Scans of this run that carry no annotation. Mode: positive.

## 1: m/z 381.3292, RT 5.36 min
mz|intensity
129.048|0.152
131.027|0.027
145.043|0.211
146.046|0.008
147.023|0.009
347.293|0.017
363.318|0.059
364.327|0.023
365.298|0.033
381.329|1.000

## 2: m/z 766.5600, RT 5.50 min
mz|intensity
86.096|0.172
125.000|0.045
146.982|0.116
184.073|1.000
185.077|0.056

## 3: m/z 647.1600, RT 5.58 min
mz|intensity
73.048|0.303
91.057|1.000
93.055|0.341
237.083|0.375
239.081|0.398
287.011|0.350
357.068|0.538
358.073|0.405
359.064|0.449
647.165|0.922

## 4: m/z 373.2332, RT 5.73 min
mz|intensity
90.977|1.000
91.058|0.034
95.086|0.037
184.075|0.038
189.778|0.033
287.783|0.030
327.191|0.079
327.226|0.859
328.229|0.262
373.235|0.250

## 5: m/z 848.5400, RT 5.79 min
mz|intensity
81.070|0.046
86.097|0.429
95.086|0.047
146.982|1.000
575.512|0.037
597.496|0.117
598.503|0.054
721.488|0.065
780.563|0.113
825.421|0.031

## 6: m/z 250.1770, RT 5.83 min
mz|intensity
59.050|0.073
73.029|0.169
81.070|0.071
84.082|0.046
111.081|0.062
196.063|0.061
250.177|1.000

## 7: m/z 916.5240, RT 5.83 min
mz|intensity
86.096|0.398
95.086|0.042
146.982|1.000
597.497|0.129
780.560|0.097

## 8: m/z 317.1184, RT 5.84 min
mz|intensity
80.949|0.150
82.945|0.053
90.977|0.029
106.066|0.029
107.967|0.030
113.061|0.083
181.951|0.024
299.110|0.023
301.182|0.033
317.120|1.000

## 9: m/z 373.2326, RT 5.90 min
mz|intensity
90.976|1.000
91.058|0.055
327.226|0.781
328.229|0.236
373.237|0.251

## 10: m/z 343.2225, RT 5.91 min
mz|intensity
89.060|0.224
90.977|0.223
107.967|0.330
133.087|0.191
162.888|0.046
163.077|0.077
264.996|0.050
299.200|0.198
327.204|0.092
343.221|1.000

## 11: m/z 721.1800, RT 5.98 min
mz|intensity
73.047|0.270
91.057|1.000
237.079|0.389
238.080|0.292
239.080|0.363
287.006|0.261
357.067|0.373
358.068|0.306
361.027|0.312
721.184|0.621

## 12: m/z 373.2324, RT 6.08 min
mz|intensity
59.050|0.033
60.054|0.033
90.977|0.951
158.966|0.035
171.005|0.033
327.226|1.000
328.230|0.249

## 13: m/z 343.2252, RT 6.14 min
mz|intensity
80.949|0.044
89.060|0.212
90.972|0.046
90.977|0.233
107.967|0.289
133.088|0.164
163.078|0.047
270.255|0.040
299.197|0.132
343.220|1.000

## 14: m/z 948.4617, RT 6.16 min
mz|intensity
70.965|0.054
86.096|0.494
146.982|1.000
363.387|0.061
373.248|0.063
597.486|0.094
780.569|0.121
847.225|0.077

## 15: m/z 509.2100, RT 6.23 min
mz|intensity
89.060|0.079
90.977|0.758
158.966|0.073
162.910|0.081
282.278|0.070
327.226|1.000
328.236|0.287
373.233|0.710
374.242|0.221
469.334|0.230

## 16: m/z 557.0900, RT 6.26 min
mz|intensity
80.948|0.231
90.977|0.239
158.966|0.111
216.925|0.105
217.084|0.093
226.955|0.061
255.060|0.063
485.302|0.843
486.316|0.217
557.093|1.000

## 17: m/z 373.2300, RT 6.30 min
mz|intensity
90.977|1.000
327.227|0.854
328.230|0.222

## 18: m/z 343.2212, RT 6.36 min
mz|intensity
89.055|0.041
89.060|0.211
90.978|0.174
101.039|0.040
107.967|0.336
133.087|0.060
299.199|0.181
327.204|0.049
343.221|1.000

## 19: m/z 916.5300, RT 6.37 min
mz|intensity
81.070|0.045
86.096|0.431
90.977|0.052
95.086|0.064
146.982|1.000
355.057|0.051
373.240|0.059
597.489|0.124
598.500|0.046
780.550|0.071

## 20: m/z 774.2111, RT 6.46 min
mz|intensity
91.058|0.048
149.046|0.043
184.075|0.063
237.079|1.000
238.083|0.232
299.065|0.151
339.714|0.046
346.673|0.049
540.745|0.044
603.138|0.043

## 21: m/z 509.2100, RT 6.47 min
mz|intensity
89.060|0.084
90.977|0.766
254.251|0.220
271.275|0.077
282.278|0.369
299.308|0.069
327.226|1.000
328.237|0.211
373.232|0.870
374.242|0.232

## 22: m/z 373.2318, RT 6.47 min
mz|intensity
90.977|0.960
158.966|0.030
327.227|1.000
328.229|0.216
329.249|0.042
373.235|0.220

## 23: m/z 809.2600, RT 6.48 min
mz|intensity
86.097|0.045
146.983|0.106
184.076|0.488
237.079|0.954
238.080|0.606
239.080|1.000
240.078|0.267
241.079|0.058
318.394|0.038
614.349|0.043

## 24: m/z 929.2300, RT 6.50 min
mz|intensity
73.047|0.237
91.057|1.000
287.011|0.220
299.060|0.229
301.058|0.199
355.069|0.208
356.069|0.180
357.068|0.398
358.067|0.199
361.026|0.225

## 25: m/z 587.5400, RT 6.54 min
mz|intensity
89.076|0.053
90.977|0.132
169.806|0.068
216.760|0.069
315.195|0.146
587.547|1.000

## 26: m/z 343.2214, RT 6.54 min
mz|intensity
89.060|0.185
90.977|0.250
107.968|0.245
133.087|0.063
163.076|0.061
248.295|0.051
255.859|0.048
299.167|0.051
299.198|0.093
343.222|1.000

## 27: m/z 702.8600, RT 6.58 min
mz|intensity
51.023|0.034
90.977|0.950
91.058|0.049
158.964|0.688
184.075|0.068
226.951|1.000
294.943|0.172
362.930|0.054
531.066|0.048
580.165|0.044

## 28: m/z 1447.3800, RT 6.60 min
mz|intensity
73.047|0.328
91.057|1.000
225.044|0.103
285.012|0.128
299.064|0.254
301.061|0.148
355.076|0.294
356.077|0.139
359.033|0.141
361.030|0.113

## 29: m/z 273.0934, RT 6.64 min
mz|intensity
90.977|0.008
118.972|0.008
136.128|0.008
142.125|0.007
150.102|0.073
233.079|0.028
256.058|0.009
273.094|1.000

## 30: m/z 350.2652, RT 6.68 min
mz|intensity
71.050|0.063
87.921|0.058
90.977|0.066
177.954|0.063
283.092|0.068
304.259|0.982
305.268|0.215
311.127|0.186
311.202|0.076
350.267|1.000

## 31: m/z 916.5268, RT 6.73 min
mz|intensity
86.096|0.432
95.086|0.047
146.982|1.000
327.231|0.104
373.238|0.185
514.669|0.055
592.891|0.053
597.493|0.119
780.558|0.087
794.293|0.073

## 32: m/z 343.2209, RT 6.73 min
mz|intensity
89.060|0.131
90.977|0.206
107.967|0.261
133.087|0.045
163.076|0.055
225.237|0.037
253.814|0.032
299.199|0.134
327.206|0.063
343.221|1.000

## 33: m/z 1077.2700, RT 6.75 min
mz|intensity
73.047|0.282
91.057|1.000
167.055|0.210
285.008|0.221
299.060|0.214
301.058|0.175
355.069|0.242
356.070|0.215
357.068|0.336
361.026|0.239

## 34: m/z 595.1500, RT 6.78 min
mz|intensity
73.047|0.237
91.057|1.000
239.098|0.231
255.061|0.272
285.013|0.253
286.013|0.224
299.066|0.184
355.070|0.293
356.076|0.263
357.067|0.286

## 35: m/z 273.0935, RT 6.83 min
mz|intensity
62.083|0.006
62.982|0.010
90.977|0.007
101.912|0.006
118.973|0.007
150.102|0.063
233.079|0.024
273.094|1.000

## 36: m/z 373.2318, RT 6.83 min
mz|intensity
90.976|1.000
91.929|0.030
170.966|0.031
327.191|0.070
327.226|0.895
328.229|0.213
373.235|0.214

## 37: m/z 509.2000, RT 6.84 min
mz|intensity
90.976|0.795
253.265|0.059
254.252|0.257
282.281|0.174
327.226|1.000
328.236|0.210
373.232|0.944
374.241|0.243
447.724|0.050
463.831|0.051

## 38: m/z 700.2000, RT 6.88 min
mz|intensity
90.977|0.059
91.057|0.198
167.056|0.080
237.079|1.000
238.083|0.157
285.012|0.034
355.075|0.041
359.033|0.158
360.031|0.035
429.095|0.048

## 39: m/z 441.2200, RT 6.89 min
mz|intensity
59.061|0.170
71.086|0.049
73.029|0.044
90.976|1.000
232.777|0.056
327.226|0.933
328.235|0.206
373.232|0.759
374.241|0.098
438.936|0.048

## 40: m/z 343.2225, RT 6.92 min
mz|intensity
88.046|0.041
89.061|0.177
90.977|0.198
107.967|0.273
133.087|0.060
150.066|0.051
181.012|0.040
204.017|0.039
299.201|0.178
343.221|1.000

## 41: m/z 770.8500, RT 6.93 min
mz|intensity
90.976|0.762
158.964|0.707
184.075|0.135
226.951|1.000
227.958|0.048
285.726|0.036
294.943|0.195
372.296|0.041
660.547|0.046
762.003|0.036

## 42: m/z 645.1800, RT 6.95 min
mz|intensity
71.073|0.060
90.977|0.627
152.867|0.074
327.227|0.856
328.234|0.133
339.775|0.073
373.232|1.000
374.241|0.284
408.309|0.069

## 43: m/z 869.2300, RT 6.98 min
mz|intensity
73.047|0.262
91.057|1.000
167.055|0.251
237.083|0.411
239.080|0.283
299.060|0.251
301.058|0.254
357.068|0.431
358.068|0.286
361.027|0.245

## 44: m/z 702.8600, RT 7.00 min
mz|intensity
90.976|0.910
158.964|0.841
226.951|1.000
227.957|0.036
294.938|0.227
362.932|0.099

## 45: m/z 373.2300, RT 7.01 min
mz|intensity
90.976|1.000
158.965|0.046
327.226|0.869
328.230|0.243

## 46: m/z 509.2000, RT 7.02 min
mz|intensity
89.060|0.067
90.976|0.896
124.099|0.051
133.087|0.058
327.226|1.000
328.235|0.230
373.232|0.804
374.236|0.076
423.784|0.065

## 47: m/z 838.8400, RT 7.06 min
mz|intensity
73.029|0.114
90.977|0.825
111.858|0.053
158.964|0.828
181.083|0.049
226.951|1.000
227.956|0.076
294.942|0.265
329.020|0.048
357.073|0.055

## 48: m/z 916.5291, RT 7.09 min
mz|intensity
67.055|0.053
81.070|0.063
86.096|0.468
90.977|0.076
146.982|1.000
327.229|0.141
373.238|0.200
597.490|0.082
753.472|0.060
780.558|0.080

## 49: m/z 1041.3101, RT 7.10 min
mz|intensity
59.061|1.000
60.056|0.230
90.977|0.044
226.951|0.100

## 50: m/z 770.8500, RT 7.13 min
mz|intensity
90.976|0.597
158.964|0.706
184.074|0.046
226.951|1.000
294.943|0.150
362.931|0.167

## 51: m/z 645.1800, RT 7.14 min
mz|intensity
90.976|0.595
107.908|0.055
142.812|0.061
152.854|0.058
175.806|0.070
185.833|0.063
327.225|0.793
328.236|0.081
373.232|1.000
374.240|0.134

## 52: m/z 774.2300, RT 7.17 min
mz|intensity
73.047|0.076
91.057|0.128
184.075|0.040
223.065|0.032
237.057|0.053
237.079|1.000
238.084|0.146
285.014|0.080
299.064|0.040
355.074|0.073

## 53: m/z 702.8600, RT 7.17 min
mz|intensity
90.976|0.800
158.964|0.759
226.931|0.059
226.951|1.000
294.943|0.160
362.932|0.080

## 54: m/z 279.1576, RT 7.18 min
mz|intensity
57.071|0.067
90.977|0.056
95.086|0.031
149.023|1.000
150.029|0.161
204.046|0.054
213.013|0.110
219.059|0.043

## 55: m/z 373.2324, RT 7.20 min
mz|intensity
90.976|1.000
158.966|0.032
327.226|0.892
328.230|0.313
329.247|0.030
373.235|0.257

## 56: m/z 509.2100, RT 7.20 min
mz|intensity
73.910|0.042
73.925|0.043
89.060|0.051
90.976|0.802
238.954|0.048
327.226|1.000
328.235|0.286
373.231|0.833
374.243|0.213

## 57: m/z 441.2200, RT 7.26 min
mz|intensity
59.061|0.175
62.982|0.055
90.977|1.000
158.966|0.052
271.158|0.047
327.226|0.938
328.235|0.223
360.655|0.044
373.232|0.804
374.241|0.207

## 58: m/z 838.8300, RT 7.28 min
mz|intensity
73.029|0.073
90.976|0.731
146.983|0.053
158.964|0.813
224.773|0.045
226.951|1.000
294.941|0.187
307.345|0.047
362.930|0.075
766.182|0.058

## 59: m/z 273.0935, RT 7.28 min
mz|intensity
76.918|0.006
90.977|0.008
107.967|0.009
150.103|0.075
185.778|0.007
201.165|0.009
203.145|0.009
231.099|0.008
233.079|0.041
273.094|1.000

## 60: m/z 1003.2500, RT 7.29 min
mz|intensity
73.048|0.354
91.057|1.000
167.057|0.136
299.063|0.279
300.066|0.128
355.071|0.225
356.078|0.334
357.074|0.355
359.032|0.130
361.032|0.177

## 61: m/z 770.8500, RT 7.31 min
mz|intensity
77.019|0.031
90.976|0.927
158.964|0.872
184.075|0.087
226.951|1.000
227.956|0.031
267.845|0.030
294.938|0.215
362.930|0.070
408.296|0.037

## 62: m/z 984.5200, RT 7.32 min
mz|intensity
86.097|0.397
91.058|0.141
146.982|1.000
149.046|0.077
167.056|0.077
182.905|0.075
327.232|0.079
505.124|0.086
597.497|0.176
770.473|0.080

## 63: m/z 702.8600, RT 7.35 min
mz|intensity
90.976|0.926
91.980|0.030
158.964|0.896
226.931|0.044
226.951|1.000
227.957|0.040
294.939|0.156
362.931|0.075

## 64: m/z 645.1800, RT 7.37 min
mz|intensity
90.977|0.600
98.952|0.056
327.226|0.675
328.236|0.241
373.232|1.000
374.241|0.227
421.060|0.065
585.000|0.065

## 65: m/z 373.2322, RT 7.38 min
mz|intensity
90.976|0.868
158.965|0.033
327.226|1.000
328.235|0.188
373.234|0.226

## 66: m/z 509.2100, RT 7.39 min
mz|intensity
71.086|0.046
89.061|0.044
90.976|0.818
158.965|0.044
170.967|0.052
327.226|1.000
328.235|0.223
358.361|0.051
373.232|0.779
374.241|0.198

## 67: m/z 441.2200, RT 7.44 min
mz|intensity
59.061|0.280
73.029|0.042
90.977|1.000
158.966|0.174
271.155|0.067
327.226|0.925
328.236|0.195
329.169|0.044
373.232|0.769
374.243|0.214

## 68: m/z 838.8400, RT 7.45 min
mz|intensity
73.029|0.066
90.976|0.655
158.964|0.658
226.951|1.000
294.943|0.151
296.100|0.031
362.931|0.042
398.861|0.032

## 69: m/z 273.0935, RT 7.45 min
mz|intensity
82.001|0.007
90.977|0.011
118.972|0.012
150.102|0.065
201.165|0.009
203.144|0.007
210.801|0.007
232.158|0.014
233.078|0.013
273.094|1.000

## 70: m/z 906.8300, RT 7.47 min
mz|intensity
90.977|0.669
104.108|0.066
158.964|0.675
202.091|0.081
226.951|1.000
294.941|0.096
362.928|0.102

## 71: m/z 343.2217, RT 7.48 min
mz|intensity
86.891|0.042
89.060|0.072
90.977|0.227
107.968|0.255
207.886|0.042
299.199|0.177
307.713|0.052
317.994|0.052
339.223|0.044
343.221|1.000

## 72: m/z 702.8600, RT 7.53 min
mz|intensity
90.977|0.858
158.964|0.815
226.931|0.069
226.951|1.000
294.939|0.148
362.929|0.057

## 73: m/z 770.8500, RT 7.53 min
mz|intensity
90.976|0.712
158.964|0.835
184.076|0.127
226.931|0.057
226.951|1.000
294.943|0.162
362.932|0.156
757.466|0.034

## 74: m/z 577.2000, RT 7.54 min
mz|intensity
89.061|0.062
90.976|0.697
158.966|0.140
172.858|0.069
276.859|0.063
327.227|0.742
328.235|0.124
334.717|0.069
373.231|1.000
374.242|0.089

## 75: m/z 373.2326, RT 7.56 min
mz|intensity
90.977|1.000
158.966|0.034
327.226|0.828
328.230|0.211
373.235|0.242

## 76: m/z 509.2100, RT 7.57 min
mz|intensity
88.100|0.040
89.060|0.046
90.977|0.955
158.966|0.060
327.227|0.975
328.232|0.107
373.232|1.000
374.241|0.266
449.731|0.053
464.098|0.059

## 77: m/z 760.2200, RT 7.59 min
mz|intensity
73.047|0.147
91.057|0.433
167.055|0.303
184.073|1.000
185.077|0.159
225.043|0.121
239.095|0.157
299.060|0.408
300.061|0.219
301.058|0.201

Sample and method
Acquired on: Q Exactive
Preparation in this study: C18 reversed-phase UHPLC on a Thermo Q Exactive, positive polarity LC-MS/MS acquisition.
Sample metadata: run type: pooled QC; method: C18 RP-UHPLC, positive mode, Q Exactive
Dataset: ONR HumanStudy
Tags: Sleep
MassIVE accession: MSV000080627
